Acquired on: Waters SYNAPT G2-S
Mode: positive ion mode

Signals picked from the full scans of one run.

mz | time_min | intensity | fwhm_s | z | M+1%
320.291 | 20.94 | 6.0e2 | 32 | - | -
818.668 | 20.94 | 5.9e2 | 45 | - | -
763.223 | 20.94 | 5.5e2 | 49 | - | -
181.033 | 20.94 | 4.8e2 | 57 | - | -
184.074 | 20.94 | 4.5e2 | 36 | - | -
338.689 | 20.94 | 4.4e2 | 37 | - | -
468.387 | 20.94 | 4.2e2 | 36 | - | -
731.533 | 20.94 | 4.1e2 | 83 | - | -
213.241 | 20.94 | 3.7e2 | 45 | - | -
174.091 | 20.94 | 3.5e2 | 37 | - | -
737.477 | 20.94 | 3.5e2 | 54 | - | -
787.602 | 21.02 | 1.0e3 | 20 | - | -
533.342 | 21.02 | 1.0e3 | 57 | 1 | 33
792.663 | 21.02 | 7.4e2 | 69 | - | -
723.499 | 21.02 | 6.4e2 | 32 | - | -
523.305 | 21.02 | 5.8e2 | 61 | - | -
184.170 | 21.02 | 5.6e2 | 45 | - | -
817.649 | 21.02 | 5.4e2 | 93 | - | -
751.561 | 21.02 | 5.1e2 | 25 | - | -
162.900 | 21.02 | 5.0e2 | 24 | - | -
116.892 | 21.02 | 4.0e2 | 20 | - | -
479.276 | 21.02 | 3.6e2 | 20 | - | -
241.273 | 21.08 | 1.1e3 | 24 | - | -
649.424 | 21.08 | 7.1e2 | 25 | - | -
745.549 | 21.08 | 6.5e2 | 169 | - | -
428.371 | 21.08 | 6.1e2 | 29 | - | -
750.553 | 21.08 | 6.0e2 | 78 | - | -
498.238 | 21.08 | 4.9e2 | 74 | - | -
370.387 | 21.08 | 4.9e2 | 29 | - | -
811.588 | 21.08 | 4.4e2 | 83 | - | -
135.119 | 21.08 | 4.1e2 | 78 | - | -
439.199 | 21.14 | 9.7e2 | 123 | - | -
429.233 | 21.14 | 5.7e2 | 44 | - | -
685.437 | 21.14 | 5.2e2 | 71 | - | -
411.182 | 21.14 | 4.6e2 | 69 | - | -
239.146 | 21.14 | 4.3e2 | 44 | - | -
845.707 | 21.22 | 8.5e2 | 29 | - | -
193.170 | 21.22 | 5.3e2 | 90 | - | -
709.449 | 21.22 | 5.3e2 | 130 | - | -
733.541 | 21.22 | 5.2e2 | 54 | - | -
827.660 | 21.22 | 4.8e2 | 29 | - | -
566.619 | 21.22 | 4.5e2 | 74 | - | -
354.285 | 21.22 | 4.3e2 | 107 | - | -
835.223 | 21.28 | 2.1e3 | 22 | - | -
787.616 | 21.28 | 9.0e2 | 54 | - | -
585.277 | 21.28 | 6.3e2 | 42 | - | -
831.665 | 21.28 | 6.2e2 | 54 | - | -
705.491 | 21.28 | 3.7e2 | 41 | - | -
439.192 | 21.36 | 9.8e2 | 25 | - | -
605.398 | 21.36 | 7.8e2 | 152 | - | -
789.629 | 21.36 | 7.5e2 | 78 | - | -
473.323 | 21.36 | 7.4e2 | 164 | - | -
246.784 | 21.36 | 6.1e2 | 91 | - | -
818.674 | 21.36 | 6.0e2 | 37 | - | -
632.111 | 21.36 | 5.8e2 | 57 | - | -
517.351 | 21.36 | 5.8e2 | 41 | - | -
547.333 | 21.36 | 5.5e2 | 37 | - | -
761.382 | 21.36 | 5.3e2 | 32 | - | -
271.153 | 21.36 | 5.2e2 | 69 | - | -
706.496 | 21.36 | 5.0e2 | 32 | - | -
120.982 | 21.36 | 4.8e2 | 103 | - | -
796.736 | 21.36 | 4.8e2 | 49 | - | -
837.586 | 21.36 | 4.7e2 | 24 | - | -
516.540 | 21.36 | 4.6e2 | 53 | - | -
537.486 | 21.36 | 4.6e2 | 37 | - | -
843.672 | 21.42 | 1.3e3 | 24 | 1 | 47
289.141 | 21.42 | 1.1e3 | 95 | - | -
813.625 | 21.42 | 1.0e3 | 29 | - | -
410.185 | 21.42 | 7.2e2 | 218 | - | -
165.138 | 21.42 | 5.1e2 | 32 | - | -
389.249 | 21.42 | 4.6e2 | 54 | - | -
269.265 | 21.42 | 4.6e2 | 62 | - | -
366.409 | 21.42 | 3.9e2 | 98 | - | -
375.212 | 21.50 | 1.2e3 | 147 | - | -
116.891 | 21.50 | 5.1e2 | 73 | - | -
749.519 | 21.50 | 4.6e2 | 41 | - | -
279.206 | 21.50 | 4.6e2 | 32 | - | -
351.140 | 21.50 | 4.3e2 | 17 | - | -
838.611 | 21.50 | 3.9e2 | 29 | - | -
439.204 | 21.50 | 3.4e2 | 37 | - | -
722.497 | 21.55 | 2.2e3 | 32 | - | -
780.141 | 21.55 | 1.5e3 | 20 | - | -
431.085 | 21.55 | 7.0e2 | 36 | - | -
607.397 | 21.55 | 5.3e2 | 41 | - | -
751.567 | 21.55 | 5.1e2 | 42 | - | -
709.437 | 21.55 | 4.7e2 | 37 | - | -
323.193 | 21.55 | 4.5e2 | 32 | - | -
323.129 | 21.55 | 4.4e2 | 34 | - | -
679.428 | 21.55 | 4.1e2 | 20 | - | -
811.591 | 21.61 | 8.0e2 | 119 | - | -
349.328 | 21.61 | 6.3e2 | 140 | - | -
251.047 | 21.61 | 4.3e2 | 58 | - | -
505.103 | 21.70 | 6.4e2 | 127 | - | -
262.178 | 21.70 | 6.3e2 | 159 | - | -
144.928 | 21.70 | 6.0e2 | 127 | - | -
842.658 | 21.70 | 5.8e2 | 44 | - | -
322.208 | 21.70 | 4.5e2 | 25 | - | -
457.304 | 21.70 | 4.3e2 | 29 | - | -
371.062 | 21.70 | 4.1e2 | 24 | - | -
819.664 | 21.70 | 3.9e2 | 46 | - | -
815.632 | 21.75 | 1.1e3 | 44 | - | -
347.175 | 21.75 | 6.1e2 | 29 | - | -
252.204 | 21.75 | 5.1e2 | 32 | - | -
166.134 | 21.75 | 4.5e2 | 24 | - | -
696.432 | 21.75 | 3.6e2 | 44 | - | -
362.368 | 21.84 | 9.8e2 | 333 | - | -
788.612 | 21.84 | 9.1e2 | 62 | 1 | 67
335.125 | 21.84 | 9.0e2 | 181 | - | -
607.387 | 21.84 | 7.9e2 | 25 | - | -
363.309 | 21.84 | 7.7e2 | 119 | - | -
689.200 | 21.84 | 7.3e2 | 140 | - | -
814.639 | 21.84 | 7.2e2 | 37 | - | -
773.590 | 21.84 | 6.5e2 | 71 | - | -
407.336 | 21.84 | 5.2e2 | 74 | - | -
775.612 | 21.84 | 5.1e2 | 74 | - | -
633.108 | 21.84 | 4.9e2 | 54 | - | -
184.073 | 21.84 | 4.0e2 | 37 | - | -
760.559 | 21.84 | 3.9e2 | 29 | - | -
136.062 | 21.84 | 3.8e2 | 37 | - | -
252.170 | 21.89 | 7.2e2 | 95 | - | -
734.530 | 21.89 | 6.2e2 | 29 | - | -
649.419 | 21.89 | 5.7e2 | 58 | - | -
175.145 | 21.89 | 5.7e2 | 123 | - | -
476.302 | 21.89 | 5.5e2 | 36 | - | -
239.149 | 21.89 | 4.8e2 | 46 | - | -
238.181 | 21.89 | 4.5e2 | 58 | - | -
577.515 | 21.89 | 3.7e2 | 54 | - | -
839.636 | 21.98 | 7.6e2 | 103 | - | -
762.232 | 21.98 | 6.7e2 | 61 | - | -
322.135 | 21.98 | 6.4e2 | 78 | - | -
761.391 | 21.98 | 6.1e2 | 32 | - | -
786.587 | 21.98 | 5.5e2 | 44 | - | -
318.720 | 21.98 | 4.2e2 | 41 | - | -
144.983 | 21.98 | 3.4e2 | 49 | - | -
803.650 | 22.03 | 9.8e2 | 102 | - | -
813.613 | 22.03 | 5.6e2 | 86 | - | -
732.132 | 22.03 | 5.6e2 | 32 | - | -
632.113 | 22.03 | 5.4e2 | 34 | - | -
325.211 | 22.03 | 5.0e2 | 29 | - | -
838.598 | 22.03 | 4.9e2 | 34 | - | -
266.195 | 22.03 | 4.7e2 | 34 | - | -
605.391 | 22.03 | 4.7e2 | 44 | - | -
774.592 | 22.03 | 4.5e2 | 34 | - | -
830.657 | 22.09 | 8.0e2 | 42 | - | -
479.275 | 22.09 | 6.9e2 | 152 | - | -
691.488 | 22.09 | 5.5e2 | 37 | - | -
340.394 | 22.09 | 5.3e2 | 83 | - | -
315.178 | 22.09 | 5.2e2 | 20 | - | -
331.153 | 22.09 | 5.1e2 | 29 | - | -
820.736 | 22.09 | 4.8e2 | 44 | - | -
802.595 | 22.09 | 4.6e2 | 54 | - | -
809.541 | 22.09 | 4.4e2 | 46 | - | -
761.593 | 22.09 | 4.2e2 | 37 | - | -
443.218 | 22.09 | 3.8e2 | 69 | - | -
324.986 | 22.09 | 3.4e2 | 20 | - | -
731.140 | 22.17 | 1.2e3 | 25 | - | -
401.266 | 22.17 | 8.1e2 | 135 | - | -
101.008 | 22.17 | 7.7e2 | 188 | - | -
629.306 | 22.17 | 7.2e2 | 20 | - | -
753.470 | 22.17 | 6.9e2 | 46 | - | -
829.677 | 22.17 | 5.7e2 | 32 | - | -
225.195 | 22.17 | 5.3e2 | 122 | - | -
732.543 | 22.17 | 5.2e2 | 49 | - | -
762.562 | 22.17 | 5.0e2 | 53 | - | -
153.091 | 22.17 | 4.6e2 | 58 | - | -
793.540 | 22.17 | 4.3e2 | 46 | - | -
234.184 | 22.17 | 3.8e2 | 29 | - | -
290.207 | 22.23 | 8.3e2 | 161 | - | -
170.137 | 22.23 | 7.9e2 | 140 | - | -
459.307 | 22.23 | 7.7e2 | 152 | - | -
417.034 | 22.23 | 6.4e2 | 168 | - | -
720.516 | 22.23 | 6.2e2 | 46 | - | -
699.402 | 22.23 | 5.7e2 | 49 | - | -
537.484 | 22.23 | 5.6e2 | 107 | - | -
693.453 | 22.23 | 5.3e2 | 46 | - | -
556.438 | 22.23 | 4.6e2 | 58 | - | -
812.598 | 22.23 | 4.4e2 | 50 | - | -
213.847 | 22.23 | 4.0e2 | 22 | - | -
837.231 | 22.31 | 1.1e3 | 83 | - | -
831.688 | 22.31 | 1.1e3 | 41 | - | -
803.641 | 22.31 | 1.1e3 | 25 | - | -
564.357 | 22.31 | 5.7e2 | 78 | - | -
454.213 | 22.31 | 5.6e2 | 213 | - | -
849.444 | 22.31 | 4.7e2 | 29 | - | -
551.331 | 22.31 | 4.3e2 | 37 | - | -
348.156 | 22.31 | 3.7e2 | 49 | - | -
503.103 | 22.37 | 1.2e3 | 58 | - | -
745.542 | 22.37 | 8.7e2 | 41 | 1 | 71
701.417 | 22.37 | 8.4e2 | 37 | - | -
611.347 | 22.37 | 6.3e2 | 42 | - | -
431.082 | 22.37 | 6.3e2 | 29 | - | -
705.501 | 22.37 | 5.7e2 | 61 | - | -
773.569 | 22.37 | 5.3e2 | 74 | - | -
750.527 | 22.37 | 5.2e2 | 37 | - | -
607.393 | 22.37 | 5.1e2 | 32 | - | -
785.581 | 22.37 | 4.6e2 | 20 | - | -
228.101 | 22.37 | 4.3e2 | 49 | - | -
817.675 | 22.45 | 9.6e2 | 61 | - | -
813.604 | 22.45 | 7.6e2 | 95 | - | -
775.614 | 22.45 | 5.3e2 | 24 | - | -
389.193 | 22.45 | 5.1e2 | 107 | - | -
822.753 | 22.45 | 4.8e2 | 74 | - | -
732.143 | 22.45 | 4.4e2 | 54 | - | -
112.112 | 22.45 | 4.3e2 | 71 | - | -
673.336 | 22.51 | 1.1e3 | 107 | - | -
549.486 | 22.51 | 5.8e2 | 29 | - | -
323.128 | 22.51 | 5.5e2 | 61 | - | -
427.388 | 22.51 | 5.4e2 | 54 | - | -
193.170 | 22.51 | 4.8e2 | 58 | - | -
211.181 | 22.51 | 4.6e2 | 49 | - | -
796.734 | 22.51 | 4.5e2 | 81 | - | -
842.681 | 22.51 | 3.7e2 | 29 | - | -
816.637 | 22.57 | 8.9e2 | 41 | - | -
837.604 | 22.57 | 8.5e2 | 41 | - | -
723.498 | 22.57 | 6.2e2 | 83 | - | -
774.594 | 22.57 | 6.1e2 | 41 | - | -
503.335 | 22.57 | 5.5e2 | 41 | - | -
571.270 | 22.57 | 5.3e2 | 73 | - | -
287.126 | 22.57 | 5.1e2 | 58 | - | -
271.152 | 22.57 | 4.6e2 | 37 | - | -
370.388 | 22.57 | 4.2e2 | 61 | - | -
820.730 | 22.57 | 3.9e2 | 32 | - | -
789.622 | 22.65 | 1.0e3 | 71 | - | -
669.621 | 22.65 | 6.3e2 | 169 | - | -
393.210 | 22.65 | 6.0e2 | 144 | - | -
285.140 | 22.65 | 5.3e2 | 107 | - | -
719.518 | 22.65 | 5.0e2 | 91 | - | -
845.684 | 22.71 | 1.6e3 | 54 | - | -
322.213 | 22.71 | 9.7e2 | 156 | 2 | 52
336.689 | 22.71 | 6.4e2 | 91 | - | -
503.304 | 22.71 | 4.9e2 | 37 | - | -
689.190 | 22.71 | 4.0e2 | 34 | - | -
415.251 | 22.79 | 7.8e2 | 176 | - | -
431.086 | 22.79 | 6.9e2 | 61 | - | -
318.279 | 22.79 | 6.9e2 | 20 | - | -
629.305 | 22.79 | 6.7e2 | 74 | - | -
828.656 | 22.79 | 6.4e2 | 37 | - | -
365.276 | 22.79 | 5.7e2 | 127 | - | -
212.164 | 22.79 | 5.3e2 | 58 | - | -
266.193 | 22.79 | 5.1e2 | 86 | - | -
383.249 | 22.79 | 5.0e2 | 32 | - | -
591.350 | 22.79 | 4.5e2 | 29 | - | -
693.182 | 22.79 | 4.0e2 | 29 | - | -
523.470 | 22.79 | 3.5e2 | 37 | - | -
533.339 | 22.85 | 1.0e3 | 41 | - | -
664.460 | 22.85 | 9.7e2 | 37 | - | -
708.128 | 22.85 | 7.6e2 | 81 | - | -
523.601 | 22.85 | 5.4e2 | 108 | - | -
403.359 | 22.85 | 4.7e2 | 83 | - | -
621.398 | 22.93 | 8.6e2 | 71 | - | -
848.767 | 22.93 | 5.3e2 | 74 | - | -
429.295 | 22.93 | 5.3e2 | 37 | - | -
209.010 | 22.93 | 4.8e2 | 46 | - | -
814.628 | 22.99 | 7.0e2 | 140 | - | -
761.576 | 22.99 | 5.6e2 | 29 | - | -
512.414 | 22.99 | 5.1e2 | 62 | - | -
331.150 | 22.99 | 5.0e2 | 61 | - | -
360.958 | 22.99 | 4.2e2 | 24 | - | -
836.223 | 23.05 | 1.6e3 | 16 | - | -
846.690 | 23.05 | 1.0e3 | 61 | - | -
188.176 | 23.05 | 6.5e2 | 156 | - | -
719.525 | 23.05 | 6.3e2 | 37 | - | -
224.127 | 23.05 | 5.6e2 | 42 | - | -
402.407 | 23.05 | 4.9e2 | 71 | - | -
328.210 | 23.05 | 4.8e2 | 54 | - | -
655.378 | 23.05 | 4.8e2 | 69 | - | -
144.927 | 23.05 | 4.6e2 | 25 | - | -
309.188 | 23.05 | 4.5e2 | 29 | - | -
752.241 | 23.13 | 1.3e3 | 25 | - | -
308.217 | 23.13 | 6.4e2 | 123 | - | -
552.632 | 23.13 | 6.2e2 | 259 | - | -
734.529 | 23.13 | 5.4e2 | 46 | - | -
234.185 | 23.13 | 5.0e2 | 71 | - | -
251.047 | 23.13 | 4.6e2 | 50 | - | -
763.564 | 23.13 | 4.4e2 | 58 | - | -
225.160 | 23.13 | 4.2e2 | 41 | - | -
829.674 | 23.19 | 1.0e3 | 37 | - | -
761.391 | 23.19 | 7.5e2 | 54 | - | -
285.290 | 23.19 | 6.0e2 | 49 | - | -
304.742 | 23.19 | 3.6e2 | 41 | - | -
789.643 | 23.27 | 1.0e3 | 91 | - | -
439.190 | 23.27 | 1.0e3 | 66 | - | -
709.447 | 23.27 | 6.4e2 | 115 | - | -
353.219 | 23.27 | 6.3e2 | 147 | - | -
600.465 | 23.27 | 4.9e2 | 119 | - | -
435.249 | 23.27 | 4.5e2 | 29 | - | -
621.353 | 23.27 | 3.9e2 | 37 | - | -
603.526 | 23.33 | 7.8e2 | 180 | - | -
803.638 | 23.33 | 7.7e2 | 41 | - | -
845.671 | 23.33 | 7.6e2 | 53 | - | -
786.588 | 23.33 | 6.1e2 | 37 | - | -
824.766 | 23.33 | 5.9e2 | 74 | - | -
790.581 | 23.33 | 5.9e2 | 36 | - | -
649.429 | 23.33 | 5.8e2 | 65 | - | -
389.191 | 23.33 | 5.5e2 | 32 | - | -
746.562 | 23.33 | 5.2e2 | 17 | - | -
393.302 | 23.33 | 4.8e2 | 25 | - | -
743.425 | 23.33 | 4.5e2 | 41 | - | -
614.186 | 23.33 | 4.4e2 | 29 | - | -
359.239 | 23.33 | 3.8e2 | 41 | - | -
815.647 | 23.41 | 1.8e3 | 73 | - | -
829.663 | 23.41 | 1.6e3 | 83 | - | -
577.368 | 23.41 | 9.6e2 | 115 | - | -
547.357 | 23.41 | 7.0e2 | 223 | - | -
652.407 | 23.41 | 6.8e2 | 86 | - | -
840.639 | 23.41 | 6.3e2 | 42 | - | -
129.139 | 23.41 | 4.6e2 | 144 | - | -
750.516 | 23.41 | 4.1e2 | 24 | - | -
191.140 | 23.41 | 3.8e2 | 37 | - | -
335.338 | 23.41 | 3.2e2 | 41 | - | -
786.599 | 23.47 | 9.3e2 | 193 | - | -
817.631 | 23.47 | 7.3e2 | 41 | - | -
252.171 | 23.47 | 6.8e2 | 66 | - | -
750.558 | 23.47 | 6.6e2 | 124 | - | -
814.611 | 23.47 | 6.5e2 | 74 | - | -
459.277 | 23.47 | 6.4e2 | 205 | - | -
773.594 | 23.47 | 6.3e2 | 66 | - | -
811.574 | 23.47 | 6.0e2 | 32 | - | -
760.592 | 23.47 | 5.9e2 | 24 | - | -
706.496 | 23.47 | 5.7e2 | 107 | - | -
299.161 | 23.47 | 5.1e2 | 61 | - | -
570.593 | 23.47 | 4.7e2 | 37 | - | -
338.687 | 23.47 | 4.6e2 | 34 | - | -
841.676 | 23.53 | 1.0e3 | 20 | - | -
665.420 | 23.53 | 7.3e2 | 161 | - | -
411.182 | 23.53 | 5.8e2 | 156 | - | -
120.982 | 23.53 | 5.7e2 | 49 | - | -
104.107 | 23.53 | 5.4e2 | 79 | - | -
775.586 | 23.53 | 4.7e2 | 37 | - | -
703.498 | 23.53 | 4.5e2 | 79 | - | -
238.181 | 23.53 | 4.3e2 | 41 | - | -
746.546 | 23.61 | 7.9e2 | 119 | - | -
199.180 | 23.61 | 7.8e2 | 144 | - | -
717.515 | 23.61 | 7.6e2 | 201 | - | -
831.696 | 23.61 | 6.6e2 | 34 | - | -
564.357 | 23.61 | 5.5e2 | 32 | - | -
761.594 | 23.61 | 5.3e2 | 62 | - | -
820.735 | 23.61 | 5.3e2 | 41 | - | -
838.616 | 23.61 | 4.7e2 | 34 | - | -
749.526 | 23.61 | 4.7e2 | 29 | - | -
211.180 | 23.61 | 3.9e2 | 25 | - | -
250.094 | 23.67 | 7.7e2 | 177 | - | -
410.185 | 23.67 | 7.4e2 | 103 | - | -
340.395 | 23.67 | 4.8e2 | 29 | - | -
847.694 | 23.67 | 4.6e2 | 49 | - | -
702.407 | 23.75 | 1.2e3 | 78 | - | -
437.315 | 23.75 | 9.1e2 | 37 | - | -
723.518 | 23.75 | 8.1e2 | 20 | - | -
835.583 | 23.75 | 6.3e2 | 36 | - | -
762.568 | 23.75 | 6.3e2 | 61 | - | -
815.612 | 23.75 | 5.3e2 | 54 | - | -
577.360 | 23.75 | 4.8e2 | 37 | - | -
833.673 | 23.75 | 4.5e2 | 32 | - | -
389.395 | 23.75 | 3.7e2 | 49 | - | -
388.397 | 23.81 | 1.2e3 | 46 | - | -
837.228 | 23.81 | 8.3e2 | 103 | - | -
732.543 | 23.81 | 6.6e2 | 115 | - | -
285.141 | 23.81 | 4.5e2 | 42 | - | -
817.648 | 23.89 | 8.2e2 | 66 | - | -
294.929 | 23.89 | 8.1e2 | 103 | - | -
753.235 | 23.89 | 7.1e2 | 205 | - | -
661.462 | 23.89 | 5.5e2 | 32 | - | -
699.405 | 23.89 | 5.1e2 | 78 | - | -
796.738 | 23.89 | 5.0e2 | 20 | - | -
144.928 | 23.89 | 4.9e2 | 29 | - | -
829.673 | 23.95 | 1.3e3 | 71 | - | -
732.136 | 23.95 | 9.2e2 | 127 | - | -
788.599 | 23.95 | 9.0e2 | 151 | - | -
371.222 | 23.95 | 6.6e2 | 20 | - | -
278.953 | 23.95 | 6.5e2 | 131 | - | -
818.682 | 23.95 | 5.7e2 | 41 | - | -
500.154 | 23.95 | 4.8e2 | 78 | - | -
368.860 | 23.95 | 4.4e2 | 66 | - | -
443.219 | 23.95 | 3.7e2 | 36 | - | -
845.696 | 24.01 | 2.6e3 | 91 | - | -
830.656 | 24.01 | 7.4e2 | 25 | - | -
349.328 | 24.01 | 6.7e2 | 90 | - | -
605.393 | 24.01 | 6.4e2 | 46 | - | -
709.127 | 24.01 | 6.1e2 | 83 | - | -
393.207 | 24.01 | 6.1e2 | 42 | - | -
523.598 | 24.01 | 6.0e2 | 83 | - | -
282.154 | 24.01 | 5.3e2 | 107 | - | -
495.262 | 24.01 | 5.2e2 | 74 | - | -
664.467 | 24.09 | 5.7e2 | 46 | - | -
297.217 | 24.09 | 4.3e2 | 37 | - | -
833.569 | 24.09 | 3.1e2 | 32 | - | -
813.618 | 24.15 | 1.5e3 | 46 | - | -
621.399 | 24.15 | 8.5e2 | 24 | - | -
786.607 | 24.15 | 5.8e2 | 32 | - | -
323.129 | 24.15 | 5.5e2 | 42 | - | -
706.508 | 24.15 | 5.1e2 | 86 | - | -
679.435 | 24.15 | 4.9e2 | 41 | - | -
708.136 | 24.15 | 4.3e2 | 29 | - | -
430.388 | 24.23 | 1.3e3 | 239 | - | -
343.015 | 24.23 | 7.0e2 | 189 | - | -
512.413 | 24.23 | 6.6e2 | 44 | - | -
459.306 | 24.23 | 6.6e2 | 41 | - | -
685.427 | 24.23 | 6.6e2 | 37 | - | -
551.505 | 24.23 | 5.3e2 | 32 | - | -
625.312 | 24.23 | 4.5e2 | 29 | - | -
